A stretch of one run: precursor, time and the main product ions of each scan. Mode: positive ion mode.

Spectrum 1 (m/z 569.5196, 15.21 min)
213.1058 46
255.1374 339
256.0891 47
271.1451 211
313.1732 999
314.1801 155
371.1353 57
513.2362 52
535.3218 55

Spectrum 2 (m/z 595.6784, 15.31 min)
213.0687 44
255.0998 314
271.0770 160
313.1502 999
314.1309 81
537.2875 44

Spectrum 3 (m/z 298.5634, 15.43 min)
208.1781 999
219.1764 415

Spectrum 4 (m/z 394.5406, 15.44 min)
134.1440 630
135.0943 66
195.1462 42
199.1302 91
211.0852 92
213.0558 85
227.1359 40
251.1808 118
253.0752 40
265.1363 46
267.1152 286
268.1665 999
269.1409 438
270.1467 56
282.2757 62
283.2382 79
291.1236 60
309.1495 81
322.2676 185
323.2339 360
324.1870 91
335.2387 163
336.2284 54
375.3190 57

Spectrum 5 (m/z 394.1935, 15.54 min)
199.1067 82
211.1326 117
251.1752 102
267.1662 250
268.1395 999
269.1290 417
270.2157 59
309.1776 66
323.2455 46
335.2063 116
375.2930 55

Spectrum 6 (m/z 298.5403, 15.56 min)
157.9553 121
182.9903 150
186.0842 339
190.8967 999
226.1423 129
237.2088 265
242.0531 579
252.8732 782
253.0821 236
260.9915 712
268.3010 204
270.1786 338

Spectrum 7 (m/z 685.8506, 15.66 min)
271.0179 51
338.1154 529
346.2992 51
347.3022 112
375.3029 340
386.0840 440
413.2718 355
429.0844 245
429.4056 112
441.0533 145
474.2423 382
491.3042 298
505.1761 356
513.3017 145
514.3350 259
538.3968 427
559.3346 267
563.2086 245
564.3348 999
579.3657 363
601.1738 51
605.4282 553
608.2089 83
613.2781 444
618.3931 53
621.4274 180
626.3669 353
638.8672 337
641.3964 255
651.3652 198
665.3350 263
667.1169 341
683.2134 157

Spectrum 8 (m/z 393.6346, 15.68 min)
134.1420 138
195.0907 47
199.1053 69
211.1536 79
251.1595 83
265.1505 42
267.1276 222
268.1367 999
269.1437 410
270.1680 94
291.0876 62
309.2366 60
322.2488 67
323.1652 71
335.2666 152
375.1894 97
377.2608 77

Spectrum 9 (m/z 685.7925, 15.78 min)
313.0776 52
329.1326 82
371.1682 415
372.2536 56
387.1601 354
388.1267 52
405.2271 43
423.2726 44
427.1790 43
429.2483 999
430.2368 181
431.3073 65
476.2414 41
489.3427 67
515.3329 109
557.3342 48
559.3658 41
597.1781 48
598.2450 65
599.5420 41
611.3508 62
612.2557 57
612.4517 41
614.2039 52
615.3763 43
629.3655 50
633.3972 49
641.3682 68
648.4579 45
649.2654 86
660.0858 71
666.6191 49
668.3104 47
683.2767 116
683.4878 80

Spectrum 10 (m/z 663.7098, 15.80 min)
495.2584 281
496.2581 142
551.2773 852
552.2618 405
553.2213 57
607.3030 999
608.2649 285

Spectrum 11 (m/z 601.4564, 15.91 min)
317.1732 362
349.1544 999
350.1703 138
459.2841 185
545.3616 64
563.3275 47
599.4272 686

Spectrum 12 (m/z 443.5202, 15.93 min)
123.1549 138
143.1185 156
160.9954 135
185.0440 144
187.0549 215
189.0581 172
200.9512 149
231.0293 145
243.0825 162
246.2090 140
247.0184 408
247.2450 145
261.0793 483
270.9937 219
284.3254 135
285.1401 187
287.2119 212
309.2584 161
311.2341 214
312.2711 145
318.2736 156
341.2386 165
343.1155 145
371.1387 158
383.1970 199
385.2630 999
386.3778 180
396.2693 179
397.1785 383
397.9334 141
399.1662 256
424.3533 432
425.2911 387
426.2964 180
426.4766 154
427.2332 497

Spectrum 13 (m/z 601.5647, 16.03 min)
178.0220 70
317.2550 45
318.2295 44
321.2669 56
329.0534 47
349.1387 999
350.1121 209
433.1643 111
444.3602 47
448.1841 54
459.2958 93
460.2668 59
464.7107 64
529.2499 43
545.3894 122
554.1803 74
555.3873 64
582.1997 41
583.4390 73
599.3669 178

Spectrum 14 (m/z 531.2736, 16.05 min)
209.0639 68
259.1292 66
273.0692 201
305.2286 69
319.0714 76
328.0531 72
342.2012 82
343.1848 67
345.1479 79
349.1523 273
350.0852 65
362.7396 76
391.1735 95
399.3467 131
416.8719 75
435.2763 149
461.8382 98
473.3298 305
482.2912 85
483.3519 95
484.1978 72
485.2500 161
487.2639 150
489.0925 72
493.3485 999
494.3625 455
499.2546 77
511.3986 276
512.3455 255
513.1700 105
513.4447 90
514.1597 70
514.3855 81
515.1815 147
515.3898 169
529.3766 400

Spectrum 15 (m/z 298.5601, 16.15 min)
152.9274 271
153.1654 74
158.1415 72
187.0199 189
200.2092 909
251.3042 693
253.1142 132
254.9281 999
279.1206 170
280.2927 422

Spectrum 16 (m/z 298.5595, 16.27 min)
125.1179 565
129.0529 278
132.9935 999
139.1155 382
178.9568 114
186.2399 191
238.9592 207
245.0796 43
250.8968 744
251.9907 287
265.0536 169
280.1469 138

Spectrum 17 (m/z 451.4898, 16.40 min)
137.0368 65
149.0380 78
172.0432 123
177.1560 62
195.0479 59
200.0693 999
201.0025 114
211.1774 73
239.0885 218
242.1279 113
255.2026 82
263.1168 68
294.9509 58
302.1699 104
310.3485 57
311.1264 77
312.3554 220
331.2968 63
363.2035 73
365.0274 76
367.0483 78
399.2738 57
404.2235 61
405.2600 285
406.2393 90
406.7888 62
407.2574 662
408.2422 88
425.1826 54
432.2260 74
432.4738 62
433.3133 175
434.2163 71
434.3891 61
435.2765 553
441.1157 54

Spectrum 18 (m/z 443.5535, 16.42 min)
175.0568 217
185.0736 266
229.0538 178
261.1060 999
275.8737 178
283.2329 254
284.2507 298
299.1769 189
306.8192 599
311.3138 973
315.0993 287
323.1512 193
329.1921 231
343.2605 184
345.1405 238
353.1488 178
357.0578 186
359.2197 293
368.0191 198
383.2209 440
385.2951 759
386.2986 187
387.1983 404
395.3513 255
397.2608 574
399.1426 505
412.3658 190
423.3259 347
423.7751 181
424.1697 414
424.4229 196
425.2968 232
426.2853 381
427.2563 615
428.1624 182
441.2780 214

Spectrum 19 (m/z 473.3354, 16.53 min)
170.1049 149
172.1005 301
173.1214 215
189.0312 198
199.1469 144
217.2021 169
227.0577 172
270.8320 208
289.1177 144
302.2415 172
305.0816 215
319.1881 211
324.3030 142
329.1704 173
330.1063 179
341.3670 173
343.2033 137
369.2461 164
371.2049 191
409.2587 160
411.2726 197
415.2348 682
416.1196 176
416.3007 181
417.1797 199
425.4286 269
426.1006 154
427.2525 210
429.3660 359
430.2667 281
432.2544 209
453.2263 220
455.2314 367
457.0925 196
458.3906 163
471.3033 999

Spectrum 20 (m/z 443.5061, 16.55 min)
133.0820 301
159.0672 162
209.0531 170
213.1636 251
226.9323 260
247.1896 199
261.0516 962
275.7792 176
287.1151 198
300.1660 161
306.8324 560
309.3387 266
311.2736 242
316.2617 163
340.3633 161
341.3076 211
357.0881 381
367.3906 231
371.1429 179
374.1203 215
383.2973 234
385.2630 999
387.2173 277
397.2368 339
399.2292 890
402.9008 169
407.3073 176
415.1550 216
423.2801 372
424.3109 206
425.1768 458
425.4032 267
426.3328 303
427.3092 562
435.3408 341
441.2362 342

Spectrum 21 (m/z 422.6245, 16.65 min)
134.1271 430
148.1278 146
195.0374 57
296.2029 106
322.2214 101
336.2618 999
337.2584 413
338.2264 90
350.2491 95
351.2616 89
377.2445 62

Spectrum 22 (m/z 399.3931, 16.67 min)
147.0255 742
147.1459 253
152.0808 182
170.9755 120
178.0216 130
191.1740 146
199.0337 427
217.0925 648
227.1523 143
232.8972 125
254.1672 121
257.0859 197
267.0532 113
278.7405 180
286.9928 160
296.1842 129
297.1163 152
299.1655 999
300.1740 161
301.1470 119
311.2465 826
321.1471 147
325.3257 207
327.3018 250
328.3968 173
331.0648 144
336.2202 150
338.1411 197
339.2323 167
341.3080 693
342.3711 119
352.2955 119
352.8648 176
379.3192 295
381.2003 276
382.2435 138

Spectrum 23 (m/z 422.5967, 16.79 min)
134.1370 245
148.1038 121
322.2011 107
336.2430 999
337.2361 317
338.2176 64
350.2466 102
351.2779 75
364.2675 41

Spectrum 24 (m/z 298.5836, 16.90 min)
193.8921 41
208.7710 127
253.2721 999
269.2709 219
280.1970 304

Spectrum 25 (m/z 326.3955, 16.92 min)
186.2092 999
187.1963 94
306.2201 40

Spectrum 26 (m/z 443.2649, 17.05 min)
190.1318 225
215.2069 238
217.0152 356
243.0404 218
259.0319 390
261.1007 999
267.1781 181
269.1281 288
271.1394 338
276.1293 216
297.1911 378
306.7952 221
311.3678 227
315.1614 409
325.2978 177
342.2107 277
365.2610 249
381.1736 182
383.1867 300
385.2513 734
386.2110 274
397.2271 542
398.1390 171
399.1322 968
402.3118 196
414.2246 504
416.0220 173
423.1469 249
424.0406 291
424.3286 228
425.0216 253
425.3741 762
426.1667 185
427.2377 449
441.1515 182
441.3613 284

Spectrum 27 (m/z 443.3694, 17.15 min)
147.1468 223
171.1156 211
187.0839 246
198.1469 173
201.1155 188
204.1157 403
215.0226 292
228.0845 180
245.0814 181
257.1356 170
259.1275 213
261.0401 999
271.1425 528
295.0735 347
311.9914 306
328.2409 202
331.3573 249
363.0035 170
363.1864 170
367.2721 213
382.1632 305
383.2854 191
385.2294 691
386.2126 284
387.1835 552
397.1793 368
398.4083 200
399.1570 833
399.3559 217
423.3194 232
424.2422 525
425.2962 210
426.3357 389
427.0364 200
427.3727 194
441.2878 472

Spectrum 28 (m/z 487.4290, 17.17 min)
231.1090 125
257.1155 138
264.1414 448
265.1651 252
273.9282 153
276.1505 125
284.3302 136
292.9799 150
303.1111 205
305.1474 571
306.0647 166
315.0674 244
320.2095 132
360.0744 208
367.2147 235
368.2522 178
397.2545 173
404.7105 157
425.1968 141
426.3320 139
427.3245 261
429.2951 802
430.3586 148
431.2297 433
437.3459 131
440.2844 123
441.1785 330
443.3074 272
446.1469 137
467.2514 310
468.3894 200
469.2587 476
470.3321 282
471.2343 244
472.2786 142
485.3460 999

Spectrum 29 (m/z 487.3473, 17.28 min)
169.1516 412
175.0706 265
231.1541 263
232.2093 215
264.0976 553
289.2515 225
303.2022 416
305.0217 999
306.1343 368
311.3390 478
315.3521 244
327.7722 310
341.1541 443
359.1761 403
361.2575 295
371.2529 456
385.2992 403
414.3341 343
425.1466 240
429.3613 849
431.0884 259
431.2881 221
440.0555 216
441.2498 532
442.1531 217
445.3636 301
447.3900 354
451.1921 359
457.7717 299
467.1182 250
467.2876 376
468.2284 289
469.2614 263
470.3179 317
471.2730 818
485.3100 922

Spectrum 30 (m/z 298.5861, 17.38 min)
237.0217 182
256.3014 107
261.1468 999
268.3030 710
270.1422 44

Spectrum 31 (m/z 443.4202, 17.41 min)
149.0676 148
193.0794 158
217.0914 165
230.0395 153
247.1809 304
261.0675 999
306.8042 622
309.2515 154
311.1896 622
315.1019 311
357.0926 305
359.0717 204
361.1704 153
363.2216 304
368.1786 143
377.1489 166
382.3099 179
383.2424 142
384.3955 198
385.2694 560
386.2187 217
387.2407 285
396.0164 169
397.2170 497
398.1911 179
399.1377 307
399.3443 177
400.2527 149
401.2086 150
406.1295 140
409.3349 212
423.3706 309
424.2379 287
425.2467 609
427.3785 231
441.2496 559

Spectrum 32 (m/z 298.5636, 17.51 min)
183.0847 375
186.1782 433
189.0844 616
239.1781 999
242.1775 286
251.9255 531
253.2091 456
261.1136 128
268.2419 388
282.2292 44

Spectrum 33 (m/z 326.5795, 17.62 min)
158.9257 47
184.2076 112
186.2272 999
187.1763 168
267.0710 69
271.1035 56
307.2231 61

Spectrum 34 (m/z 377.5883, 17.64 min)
121.0945 84
168.1053 83
177.0557 109
183.1032 189
189.1373 86
195.0858 212
209.0909 91
211.0500 85
212.0843 78
213.0587 106
215.1963 107
237.1170 138
239.0559 132
251.0794 485
252.1947 126
253.1648 209
265.2170 145
270.2967 76
279.2829 161
283.2125 260
293.1635 999
294.3544 79
295.0924 71
297.1315 205
307.2338 263
308.8072 208
311.0296 124
316.2744 81
317.1532 112
319.1727 155
321.3196 82
331.0636 94
333.0955 115
335.2780 143
339.1780 76
358.2383 147

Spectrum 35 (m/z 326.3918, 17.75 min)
165.1469 41
184.1612 105
186.2051 999
186.9300 41
187.1716 58
253.1409 45
267.0532 43
271.1234 48
281.0217 41
306.2121 68

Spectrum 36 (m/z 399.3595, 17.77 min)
121.0338 175
147.0711 933
184.9715 184
186.2094 204
199.0319 603
210.2691 299
217.0782 369
230.2018 190
230.9626 189
240.2155 260
245.0279 177
257.0529 150
270.1582 204
283.3193 456
294.3068 167
296.2211 404
299.1810 999
306.0507 274
311.2773 758
341.1861 241
341.7095 166
343.1304 159
350.8862 260
354.2616 189
357.1373 559
375.4533 343
376.1411 257
376.7346 251
377.0329 224
377.7508 230
379.3319 200
381.2146 540
382.2659 497
383.9795 195
394.8976 211
396.2093 175

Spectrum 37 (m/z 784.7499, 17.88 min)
326.1781 289
438.4285 294
475.3343 351
478.2138 390
508.1781 323
522.2758 438
593.4907 261
598.3762 999
599.5020 395
630.6156 266
670.3030 339
680.3751 489
692.2100 271
712.8372 298
720.5846 323
720.9046 277
722.4821 475
729.4600 451
735.9141 346
736.3033 500
736.8845 265
741.4617 346
742.3969 384
746.3337 564
759.1741 631
759.4944 644
762.3032 331
763.1726 731
763.5387 387
763.9404 407
764.2573 365
765.1965 332
768.4103 432
771.0228 361
781.6301 304
782.6479 678

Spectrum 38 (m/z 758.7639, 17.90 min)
355.0771 304
355.2912 349
429.0442 664
478.3197 481
481.1432 301
502.3450 322
502.9494 999
503.9658 348
504.3008 371
577.4588 633
578.4923 618
585.4650 330
664.2986 730
665.3127 766
666.3387 467
694.7406 336
696.3824 511
710.2350 587
711.2004 727
714.6838 503
716.8979 478
719.4229 300
723.1711 357
725.7768 364
726.0561 314
733.5394 321
734.2722 320
738.5087 823
739.4104 591
739.6221 619
740.4963 306
741.4703 466
747.9533 500
753.2111 486
753.5532 503
754.5863 547

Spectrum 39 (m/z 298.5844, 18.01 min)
109.1146 84
111.1468 311
113.1469 182
133.1154 116
140.0308 242
208.9279 241
211.0213 85
212.9904 176
217.9245 301
219.0844 170
226.1467 267
237.0247 337
250.7421 193
251.0771 470
253.1598 351
254.0531 190
255.8454 134
263.1671 469
269.2718 170
273.9278 219
279.2631 999
280.2741 134
281.0671 528
281.2134 142
286.8657 426
293.9594 142

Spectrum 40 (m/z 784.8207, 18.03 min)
491.3387 351
501.6791 362
502.2398 351
522.2709 358
537.5843 315
575.4879 308
597.2798 418
597.5001 313
598.3652 301
599.4711 479
611.3655 272
638.2725 279
682.3976 363
701.3472 614
702.7708 422
720.1835 376
721.4171 923
722.5029 699
722.8122 417
727.2094 494
736.7385 412
743.1268 460
759.7620 621
760.1838 742
761.6010 289
762.2977 578
763.7548 375
765.5364 359
766.2309 389
767.5427 999
775.8656 605
776.4872 341
777.3433 289
779.5235 622
780.4364 516
783.0169 367

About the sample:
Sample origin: Fungi
MS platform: amaZon X
Preparation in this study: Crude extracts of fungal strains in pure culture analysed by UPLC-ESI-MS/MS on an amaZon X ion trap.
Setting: root endosphere isolate
Material: crude extract of pure fungal culture
Method: UPLC-ESI-MS/MS, amaZon X
Title: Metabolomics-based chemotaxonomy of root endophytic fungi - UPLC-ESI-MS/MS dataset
